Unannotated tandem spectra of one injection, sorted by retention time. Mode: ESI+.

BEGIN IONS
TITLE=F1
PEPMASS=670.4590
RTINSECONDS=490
294.0926 100
377.3152 43
378.3284 14
389.3543 13
293.2284 12
513.3279 9
251.2946 8
295.1039 7
637.4700 6
296.1499 6
243.2139 5
293.1615 4
377.0916 4
269.1826 4
636.1996 4
605.3161 4
193.1807 3
615.3703 3
623.4083 3
241.1998 3
251.1770 3
254.2011 3
END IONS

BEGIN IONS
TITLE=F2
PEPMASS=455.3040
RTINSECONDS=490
261.1510 100
110.1063 32
143.0764 26
233.1437 25
437.2975 19
413.3383 18
436.3399 18
405.2620 17
123.0756 16
262.1527 16
271.1922 16
281.1835 16
409.2939 15
314.1974 14
177.1621 14
437.3380 14
155.0768 13
423.3073 12
313.1783 12
455.3083 12
153.1251 11
243.1385 11
END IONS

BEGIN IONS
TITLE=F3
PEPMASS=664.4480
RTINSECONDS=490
270.0741 100
495.2695 29
271.0769 21
608.3762 17
551.3211 14
351.2490 10
496.2699 10
551.3434 8
664.4568 6
407.2849 6
552.3234 6
439.2125 6
607.3859 5
407.2648 4
609.3961 4
497.2687 3
439.1857 3
440.2124 3
END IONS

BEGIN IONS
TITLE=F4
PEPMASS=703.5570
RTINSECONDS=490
270.0736 100
664.3978 73
665.3998 25
271.0753 11
END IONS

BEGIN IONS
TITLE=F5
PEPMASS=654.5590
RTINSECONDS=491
311.2934 100
312.3007 29
447.3272 10
214.0496 9
313.3021 8
317.2039 6
278.2185 5
443.3667 4
615.5630 4
END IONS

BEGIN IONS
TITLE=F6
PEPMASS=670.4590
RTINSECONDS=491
294.0935 100
377.3199 33
295.0983 10
215.1899 8
277.0694 8
450.3064 8
296.1009 7
292.0797 6
475.3162 6
472.2047 5
311.2450 3
399.2455 3
411.3436 3
227.1750 3
333.1931 3
251.1849 3
253.1929 3
376.2532 3
642.5328 3
END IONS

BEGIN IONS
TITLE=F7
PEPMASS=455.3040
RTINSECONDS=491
192.1048 100
261.1495 79
297.1754 60
313.2184 48
194.1563 41
175.1492 40
341.1791 30
275.1581 28
325.1536 27
211.1102 27
395.3155 27
344.2039 26
421.3058 25
271.1684 24
316.2726 24
81.0689 22
379.0880 22
403.3103 21
187.0758 19
93.0681 18
143.0879 17
190.1046 17
END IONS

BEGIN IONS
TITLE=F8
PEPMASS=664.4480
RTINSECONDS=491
270.0724 100
495.2608 28
551.3340 24
271.0751 17
607.3890 14
552.3290 11
496.2613 9
407.2827 6
351.2420 6
270.2669 6
607.4128 4
439.2134 4
END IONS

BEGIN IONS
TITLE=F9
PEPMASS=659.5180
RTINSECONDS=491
137.1006 100
645.3621 88
625.3887 84
362.2256 69
210.0873 61
321.2336 59
607.3815 56
266.0776 55
657.0559 55
305.1859 51
613.3575 47
259.0289 45
220.0904 45
495.2596 45
238.0470 41
267.1265 41
313.2665 41
407.2740 41
476.4160 41
494.3827 41
456.3774 39
168.0385 37
END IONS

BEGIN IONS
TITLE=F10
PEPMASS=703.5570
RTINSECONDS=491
270.0739 100
664.3974 79
665.4011 26
271.0782 11
END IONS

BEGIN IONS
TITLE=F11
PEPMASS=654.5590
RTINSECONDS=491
311.2983 100
317.2088 32
281.1939 27
521.4337 27
447.3318 21
615.3362 21
637.6050 21
186.1363 19
373.2410 19
608.3100 19
153.1099 16
347.2552 15
626.3985 15
510.3772 13
260.0410 13
612.4003 12
421.1397 12
566.4409 12
376.3151 11
507.4182 11
540.3468 11
371.2670 10
END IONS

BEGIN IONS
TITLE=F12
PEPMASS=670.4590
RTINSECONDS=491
294.0957 100
377.3224 39
411.3105 14
293.2210 14
295.1016 10
253.1860 7
277.0652 7
296.1029 6
293.2317 5
437.3396 5
632.3895 5
285.1978 4
378.3219 4
475.3316 4
641.3834 4
320.2982 4
297.7511 3
END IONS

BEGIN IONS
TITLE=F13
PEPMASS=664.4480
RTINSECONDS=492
270.0745 100
551.3336 20
271.0735 13
495.2638 11
552.3316 9
351.2577 9
407.2820 7
664.4447 6
608.3917 6
407.2588 5
408.2796 5
496.2670 5
439.2065 4
351.2428 4
625.4199 3
607.3922 3
END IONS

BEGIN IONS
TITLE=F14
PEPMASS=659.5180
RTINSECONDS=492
361.2334 100
247.1374 40
620.4105 40
495.2609 37
362.2368 26
455.3606 22
618.3835 17
570.3572 16
351.2478 13
627.3278 13
252.0822 12
226.1658 12
282.0945 12
582.3784 12
619.0991 11
440.3463 11
493.3351 11
225.0971 10
407.2720 10
537.3499 10
564.4777 10
595.3226 10
END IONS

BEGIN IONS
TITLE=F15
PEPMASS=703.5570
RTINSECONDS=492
270.0733 100
664.3988 66
665.4037 24
271.0771 14
END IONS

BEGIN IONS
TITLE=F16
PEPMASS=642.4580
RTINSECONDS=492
248.0925 100
249.0945 15
END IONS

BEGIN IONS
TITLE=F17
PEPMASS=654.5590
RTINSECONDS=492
377.3092 100
90.0598 71
524.3665 71
317.2099 61
282.0911 52
373.2335 46
614.3464 46
318.2032 45
496.4104 40
280.0953 36
637.3498 34
613.3378 34
443.2981 33
262.2535 32
378.3245 31
280.2601 30
375.2518 29
529.3327 28
312.2937 27
447.3148 27
374.2331 26
615.3911 26
END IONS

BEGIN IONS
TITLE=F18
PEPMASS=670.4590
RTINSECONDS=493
294.0941 100
475.3123 20
377.3262 19
377.3062 15
183.1134 11
211.1482 10
277.0656 9
651.3989 9
547.2617 8
213.1248 7
619.3315 7
670.4677 7
292.0772 7
252.1780 7
380.3368 6
543.3552 6
568.8793 6
639.3931 6
360.2150 6
294.0649 5
603.3495 5
475.3411 5
END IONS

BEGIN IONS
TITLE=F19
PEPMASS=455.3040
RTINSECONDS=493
207.0706 100
436.3370 94
414.3683 70
239.1639 67
337.2677 55
296.1386 51
437.2906 51
299.1912 49
253.1563 45
269.1886 40
364.3240 38
190.0836 37
160.1141 36
251.1652 32
297.2151 32
311.2530 32
144.0457 30
303.2064 30
324.2526 30
113.9643 28
377.3261 28
228.1497 26
END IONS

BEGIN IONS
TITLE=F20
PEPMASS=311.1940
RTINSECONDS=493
293.2257 100
293.2084 65
211.1444 48
270.0781 37
237.1009 27
294.2228 24
197.1245 23
159.1181 16
296.2383 15
199.0201 15
251.1929 14
96.0866 14
295.2443 13
294.2353 13
251.1771 12
185.1264 12
123.1653 11
155.0827 11
185.1368 11
199.1446 11
224.1528 10
270.2668 10
END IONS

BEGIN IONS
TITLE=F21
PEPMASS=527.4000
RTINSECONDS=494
401.2557 100
403.2730 70
274.2508 58
173.1362 52
403.2426 51
459.0623 49
447.3854 42
485.1392 42
401.1689 39
405.2338 39
512.2717 39
309.1103 38
489.3371 35
508.0640 35
353.0667 33
436.1117 30
227.1148 29
482.4564 28
264.2649 26
379.2902 26
275.1774 25
525.3691 25
END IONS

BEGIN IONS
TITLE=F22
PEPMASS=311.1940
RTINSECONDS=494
293.2280 100
171.1197 29
293.2472 20
294.2317 19
252.1715 15
251.1786 12
211.1534 9
293.1727 9
231.0054 8
199.1472 8
295.2360 7
212.1564 6
107.0861 6
223.1536 6
133.1062 6
185.1247 6
168.1080 6
256.1885 5
182.0582 5
67.0554 4
265.1998 4
224.1570 4
END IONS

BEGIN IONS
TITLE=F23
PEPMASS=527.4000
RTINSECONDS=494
527.3936 100
107.0796 14
429.2107 9
221.0873 5
329.1104 5
85.1006 5
385.1969 5
377.1786 4
429.2666 4
275.1743 4
149.1340 3
163.1456 3
304.1338 3
276.2682 3
401.3662 3
511.2451 3
197.1380 3
456.5513 3
264.2633 3
81.0678 3
467.2644 3
169.0556 2
END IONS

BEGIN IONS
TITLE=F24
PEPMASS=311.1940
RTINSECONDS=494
252.1823 100
293.2358 90
270.0807 74
271.0713 61
189.1676 47
293.2194 45
241.1964 42
146.0981 38
239.1862 36
185.1390 33
148.0907 31
293.2681 30
83.0820 28
295.0946 28
211.1425 25
169.1023 24
199.1493 23
211.1544 22
121.1000 21
195.1158 20
213.1691 19
253.1811 19
END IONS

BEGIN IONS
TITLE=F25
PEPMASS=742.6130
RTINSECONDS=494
601.5182 100
602.5249 33
603.5280 29
604.5389 9
378.3203 6
671.5995 4
121.9979 4
376.3051 4
187.0551 3
724.5729 3
109.1057 3
497.9318 3
309.0873 3
END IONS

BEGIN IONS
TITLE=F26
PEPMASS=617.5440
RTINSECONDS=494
279.2310 100
429.3804 80
600.4895 80
97.1076 62
339.2924 54
541.3668 50
99.0845 44
193.0494 43
391.3351 43
181.1212 34
447.1689 33
349.2804 32
599.4968 31
602.4634 30
149.1317 27
352.2809 27
117.0711 26
505.4280 23
545.5035 23
157.0991 23
400.1021 21
163.1488 20
END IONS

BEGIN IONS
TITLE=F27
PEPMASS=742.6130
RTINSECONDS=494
601.5151 100
602.5230 44
603.5291 34
384.0585 7
265.2640 6
123.1175 6
265.2518 5
684.4644 4
604.5237 4
251.1778 4
680.4180 4
164.0112 4
602.4103 4
587.4898 3
END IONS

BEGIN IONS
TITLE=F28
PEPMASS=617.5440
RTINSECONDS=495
105.0679 100
405.3231 82
279.2277 78
601.5081 76
116.0668 75
139.1107 67
418.3131 67
615.4946 67
109.0981 63
198.1261 63
461.4016 63
257.1871 57
335.2117 55
600.4669 53
602.5076 53
277.2187 45
577.6309 45
265.2524 43
323.1410 43
491.3618 43
183.1693 41
263.2802 41
END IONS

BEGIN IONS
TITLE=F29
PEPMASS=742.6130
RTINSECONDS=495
601.5222 100
602.5253 36
603.5284 21
308.2915 6
629.3997 4
701.3835 4
604.5213 4
462.2656 4
604.5471 3
249.1029 3
END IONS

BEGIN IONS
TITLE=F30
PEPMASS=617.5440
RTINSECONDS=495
585.3411 100
181.1608 93
187.1489 85
280.3277 76
97.0621 61
533.4310 61
601.3058 61
167.1058 57
475.3036 51
354.3332 40
398.3222 40
171.1172 38
391.2478 38
346.0883 36
423.3686 36
422.3184 34
490.3022 34
587.3501 34
408.3925 34
342.2068 32
474.7000 32
253.2007 30
END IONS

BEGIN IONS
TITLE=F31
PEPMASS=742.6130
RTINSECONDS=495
601.5181 100
602.5115 23
603.5294 18
602.5367 17
602.4860 9
742.6047 6
604.5291 5
263.2390 4
603.5007 4
174.0915 4
340.2926 4
339.2744 4
378.3327 3
603.4493 3
577.3631 3
END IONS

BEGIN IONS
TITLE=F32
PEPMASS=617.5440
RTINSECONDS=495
506.4094 100
279.2277 94
149.1363 90
81.0674 85
275.0358 75
113.0929 70
140.1033 61
235.2379 60
317.2442 60
583.3641 54
79.0527 52
468.2351 48
95.0833 46
234.2128 46
93.0726 45
133.1004 45
147.1212 43
476.2488 43
135.1162 43
289.1802 40
580.3066 40
263.2333 39
END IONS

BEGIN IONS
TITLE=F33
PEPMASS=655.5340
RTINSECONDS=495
317.1897 100
140.1073 77
361.2363 76
136.8573 68
406.8941 64
377.3168 57
614.5745 57
170.0366 56
615.3234 46
615.3502 43
317.2227 36
318.2119 36
267.1723 35
639.5884 31
296.9944 27
340.2924 25
372.8823 25
575.1301 25
617.3304 25
389.0261 24
81.9292 23
338.2255 23
END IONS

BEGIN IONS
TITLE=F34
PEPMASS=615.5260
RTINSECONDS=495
107.0832 100
363.2487 82
161.1294 73
193.0947 44
235.1584 37
277.2157 36
582.3666 35
81.0679 33
267.1767 32
427.3552 32
545.3195 32
359.2262 30
527.4717 29
97.0695 28
506.3330 27
432.2827 26
601.3653 26
573.0941 25
136.1201 24
473.3109 24
575.3188 24
165.1220 24
END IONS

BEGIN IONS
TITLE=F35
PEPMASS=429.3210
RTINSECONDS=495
412.4767 100
429.3250 87
412.3209 59
191.1115 54
215.1490 53
360.2652 48
394.2802 38
252.1711 35
201.1595 31
189.0425 30
393.4536 30
161.1258 29
213.1682 29
161.0912 28
159.1182 27
275.2071 27
149.1306 26
393.2957 26
178.1330 24
189.1315 23
233.1693 23
382.3138 23
END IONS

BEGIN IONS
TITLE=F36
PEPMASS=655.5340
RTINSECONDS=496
317.2074 100
263.2582 51
501.2969 20
318.2189 18
282.0910 17
210.1325 16
543.3015 16
373.2316 15
221.0796 14
318.0404 13
321.2490 13
361.2389 13
615.4355 13
307.2416 13
277.1609 12
598.3659 12
151.1097 11
345.2229 10
196.0584 9
625.3242 9
406.2019 8
109.0961 8
END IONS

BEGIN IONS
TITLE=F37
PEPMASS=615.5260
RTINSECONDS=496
195.1214 100
335.2295 69
277.2179 46
581.4821 44
600.4564 40
219.1602 37
425.3378 30
255.1626 27
425.3827 25
547.4554 25
141.1288 24
341.2994 20
559.3304 20
574.4326 20
279.2248 19
455.3164 19
613.3705 19
357.2376 18
177.1588 17
97.0597 17
497.4602 17
173.1281 16
END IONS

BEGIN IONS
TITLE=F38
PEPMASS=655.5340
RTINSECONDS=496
317.2060 100
578.3367 37
616.4117 34
377.3260 27
585.3889 26
264.1985 25
215.0267 24
215.1382 20
361.2631 18
247.1482 17
382.2401 15
534.2737 15
361.2280 15
282.0869 14
448.3104 14
583.3727 14
636.1281 14
344.1433 12
378.3384 12
379.3257 12
594.3364 11
653.5673 11
END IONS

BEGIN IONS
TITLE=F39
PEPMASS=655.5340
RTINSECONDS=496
377.3155 100
317.2102 91
280.0785 31
393.3008 22
636.5736 17
275.1564 16
361.2210 15
365.2367 15
396.2272 14
592.5403 14
603.5441 14
253.1903 13
299.1892 13
335.2696 12
636.4469 12
340.2937 12
279.1574 11
320.2454 11
341.2766 11
637.3189 11
376.3177 11
471.2656 11
END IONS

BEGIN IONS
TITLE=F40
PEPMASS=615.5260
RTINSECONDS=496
67.0470 100
174.1315 81
383.3871 79
277.2194 59
163.1482 50
340.2499 50
598.4713 49
131.0832 44
448.3185 43
319.2680 40
536.2997 35
487.1667 34
201.1839 33
297.2372 32
392.2956 32
577.4769 32
335.2330 30
137.1345 29
568.3287 29
235.2409 27
521.4286 27
71.0900 26
END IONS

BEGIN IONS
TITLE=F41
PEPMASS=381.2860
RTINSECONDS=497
274.0983 100
311.2360 53
227.1769 31
94.0789 25
175.1175 22
256.1719 22
339.2244 22
200.1523 21
170.0985 19
161.0940 17
233.2209 17
257.1981 16
107.0828 16
253.1959 16
343.0700 16
297.2228 15
377.3409 15
213.1670 14
163.1031 13
265.1968 13
175.0976 13
123.1179 12
END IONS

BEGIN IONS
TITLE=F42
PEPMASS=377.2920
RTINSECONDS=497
251.1783 100
253.1969 66
293.2261 47
159.1161 41
252.1858 35
183.1150 27
123.1128 26
96.0962 26
227.1799 26
213.1655 24
157.0985 22
197.1312 22
211.1460 21
171.1147 19
250.1700 17
307.2420 17
195.1169 16
294.2309 16
159.1250 14
209.1348 13
254.1990 13
267.2039 13
END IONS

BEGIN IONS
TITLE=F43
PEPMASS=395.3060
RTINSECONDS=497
377.3174 100
311.2504 28
293.2398 18
311.2318 18
269.1894 17
254.2009 17
294.2278 16
241.1966 16
268.1826 15
376.3092 15
378.3139 14
335.2867 12
185.1342 12
294.2420 10
215.1817 10
95.0853 10
210.1351 10
159.1122 10
183.1200 9
269.2226 8
325.2452 8
213.1690 8
END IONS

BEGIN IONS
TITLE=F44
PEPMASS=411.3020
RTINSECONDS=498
395.3289 100
411.2962 82
394.4818 46
383.3227 44
286.1809 41
189.0956 38
393.3067 38
215.1387 36
149.0904 35
375.3097 33
392.2934 33
342.9887 32
382.2823 32
93.0713 30
326.2259 27
202.1277 27
133.1003 26
213.1627 26
199.1474 25
191.1096 23
105.0674 23
107.0864 23
END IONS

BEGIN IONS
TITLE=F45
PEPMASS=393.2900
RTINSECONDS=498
377.3243 100
251.1778 99
311.2364 81
211.1520 70
375.3101 64
335.2739 57
376.3075 49
209.1257 46
197.1350 43
281.2209 43
265.1878 42
293.2282 41
312.2382 41
213.1677 39
268.1794 37
215.1786 37
123.1130 36
350.2908 35
253.1522 35
173.1305 33
307.2418 33
267.1600 32
END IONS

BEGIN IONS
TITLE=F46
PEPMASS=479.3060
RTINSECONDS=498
479.3114 100
439.3213 3
438.3537 2
438.3280 2
339.1436 2
127.0606 2
112.1175 2
465.1595 1
364.2667 1
447.2807 1
307.1660 1
460.2866 1
236.0494 1
313.1735 1
339.2389 1
END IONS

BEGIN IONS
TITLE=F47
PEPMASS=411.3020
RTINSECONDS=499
395.3344 100
133.1020 79
393.3094 55
159.1090 39
241.1871 34
283.1629 34
366.3431 29
284.1761 28
90.0444 27
267.1781 27
392.3108 27
253.1983 23
285.1844 22
189.0890 20
323.2427 19
185.1010 18
143.0949 18
241.1999 17
200.1486 17
69.0722 17
267.2095 16
351.3156 16
END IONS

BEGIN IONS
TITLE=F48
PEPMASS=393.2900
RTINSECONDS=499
377.3213 100
253.1912 42
375.3126 41
376.2937 34
375.2933 32
378.3234 32
162.0996 31
335.2652 31
311.2343 31
159.0783 30
197.1313 29
251.1822 27
185.1310 27
121.1039 26
125.1342 25
265.1961 25
295.1964 25
213.1707 25
293.2190 23
229.1409 22
247.1535 22
309.2312 22
END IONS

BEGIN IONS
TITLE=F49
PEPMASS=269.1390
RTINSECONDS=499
211.1490 100
195.1184 92
252.1820 78
250.0741 71
251.1708 61
175.1101 56
241.1980 50
136.0553 46
129.0720 33
133.0986 31
157.1065 30
211.1622 29
185.1290 29
228.2359 28
213.1559 24
253.1892 24
161.0942 22
199.1492 22
232.9515 21
94.0403 21
182.1047 20
196.0775 19
END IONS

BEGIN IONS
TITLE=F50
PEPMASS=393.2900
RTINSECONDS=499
377.3225 100
293.2229 74
250.1765 59
311.2343 54
375.2982 50
335.2722 44
297.2155 41
282.2354 39
267.1723 35
175.1427 34
213.1710 34
185.1302 33
263.1819 32
313.2151 32
211.1498 31
225.1636 28
227.1829 28
305.2259 27
337.2899 26
378.3207 26
268.1836 25
243.1774 24
END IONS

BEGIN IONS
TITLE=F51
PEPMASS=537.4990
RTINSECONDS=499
495.3024 100
264.2744 48
395.3300 35
477.3253 35
497.3218 29
431.2881 25
478.3286 21
375.2792 20
252.2740 18
278.1591 18
497.2725 18
213.1650 17
421.3056 17
435.1200 17
496.3491 17
263.2358 15
283.2614 14
245.2220 13
498.2789 12
109.0995 12
264.2412 12
499.3183 12
END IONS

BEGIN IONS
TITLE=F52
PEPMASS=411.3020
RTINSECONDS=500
395.3332 100
207.1437 29
392.3127 27
269.1883 18
395.3034 18
285.1857 16
396.3350 15
190.0895 15
271.2016 13
94.0667 11
282.1918 10
393.3171 10
324.3155 9
394.3992 9
397.3418 9
394.3118 9
161.0981 9
199.1523 9
146.1103 8
173.1269 8
326.0569 8
189.0932 8
END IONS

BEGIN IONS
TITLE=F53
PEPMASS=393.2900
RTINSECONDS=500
376.3103 100
267.1698 89
239.1759 83
253.2064 70
311.2332 67
185.1313 64
377.3178 60
95.0901 49
181.1041 47
291.2244 47
168.1094 40
223.1456 37
307.2426 36
313.2450 36
155.0744 35
283.2417 32
167.0881 31
281.2247 30
323.2365 30
169.1028 29
253.2515 28
309.2202 28
END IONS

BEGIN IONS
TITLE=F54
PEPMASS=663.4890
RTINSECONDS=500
495.2646 100
551.3281 86
496.2701 63
607.3909 43
608.3871 27
270.0711 27
552.3279 24
386.2690 24
625.4356 20
404.3051 18
351.2519 16
289.0296 15
648.2165 13
648.0551 13
622.2103 12
276.7425 12
609.3929 12
135.1212 9
363.9716 9
553.3383 8
300.0285 7
376.3027 7
END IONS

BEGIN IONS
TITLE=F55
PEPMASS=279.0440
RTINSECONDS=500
201.0453 100
233.1387 16
248.1527 13
251.1881 11
265.1596 8
220.1215 8
168.1009 7
219.1015 7
251.1450 7
128.0578 7
145.0990 7
213.1582 6
160.1217 6
239.1449 6
248.1712 6
244.2031 6
185.0949 5
247.1410 5
252.1460 4
183.1116 4
232.1220 4
112.0884 4
END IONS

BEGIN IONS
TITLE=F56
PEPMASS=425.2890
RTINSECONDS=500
425.2939 100
407.2892 75
283.1691 53
407.3187 46
147.1188 39
227.1433 38
187.1058 35
384.2951 31
393.3139 27
296.1519 27
163.0710 26
375.3060 25
268.1816 24
295.2059 22
173.1272 21
247.1302 21
321.2513 20
269.1906 19
385.3331 19
187.0801 18
241.1563 18
201.0901 17
END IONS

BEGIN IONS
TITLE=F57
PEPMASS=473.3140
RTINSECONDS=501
361.1947 100
417.2546 47
305.1327 22
418.2547 13
362.1940 10
290.1537 5
363.2053 4
END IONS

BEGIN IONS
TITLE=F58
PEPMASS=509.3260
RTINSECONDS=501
509.3294 100
467.3104 9
376.0499 5
409.3123 5
145.1062 4
477.2914 4
479.3019 4
282.1146 4
484.2078 3
418.2813 3
491.3658 3
492.3032 3
401.2120 3
492.3827 3
392.3565 2
410.3494 2
472.2932 2
492.4122 2
299.2388 2
370.2501 2
467.3378 2
228.1168 2
END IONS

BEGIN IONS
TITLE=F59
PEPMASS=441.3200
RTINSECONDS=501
409.3175 100
177.1281 99
229.1946 88
203.1065 80
441.3211 53
397.3249 50
403.2367 45
325.3000 43
424.3481 42
283.1661 38
300.2117 38
407.2996 37
424.3151 35
93.0688 34
401.2641 33
213.1261 31
247.1473 29
398.2035 29
107.0856 27
258.1272 27
423.3143 25
163.1154 25
END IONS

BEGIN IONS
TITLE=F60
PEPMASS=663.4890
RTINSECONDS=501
495.2673 100
551.3240 72
607.3846 38
552.3295 35
289.0272 30
496.2676 25
351.2470 13
553.3385 11
290.0336 8
439.2071 8
386.2563 8
625.2845 8
626.4579 7
377.3214 7
497.2752 7
270.0796 6
267.1745 6
607.4287 6
329.1852 6
590.4976 6
608.4201 6
539.4141 5
END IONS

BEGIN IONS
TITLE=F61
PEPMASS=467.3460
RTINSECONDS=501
467.3519 100
435.3244 12
429.2743 8
436.3300 3
395.2917 1
420.3011 1
292.1790 1
426.3780 1
127.0771 1
267.1402 1
277.1635 1
394.3659 1
348.2751 1
404.3102 1
217.1156 1
368.1504 1
430.2910 1
365.2892 1
283.1690 1
313.2498 1
215.1715 1
265.1614 1
END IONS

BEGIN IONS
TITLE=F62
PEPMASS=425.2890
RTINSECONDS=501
203.0687 100
211.1084 99
394.3066 95
381.3143 88
173.1314 86
393.3044 82
375.3036 79
301.1537 76
291.1980 74
411.3535 74
309.2094 69
392.2984 66
383.2821 64
411.3744 63
193.0846 62
249.1574 59
283.1609 56
376.3031 53
377.3052 53
392.2671 53
175.1383 52
352.2769 50
END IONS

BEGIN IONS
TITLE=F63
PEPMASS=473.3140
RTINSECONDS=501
361.1923 100
305.1282 19
417.2461 18
417.2636 18
418.2604 12
362.1990 12
473.3175 11
275.1620 4
END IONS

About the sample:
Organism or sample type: Lecanicillium psalliotae
Acquired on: Xevo TQ MS
Study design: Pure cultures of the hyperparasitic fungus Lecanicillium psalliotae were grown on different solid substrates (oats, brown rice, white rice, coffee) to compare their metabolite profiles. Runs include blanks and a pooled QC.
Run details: medium: brown rice; strain: H35
Study: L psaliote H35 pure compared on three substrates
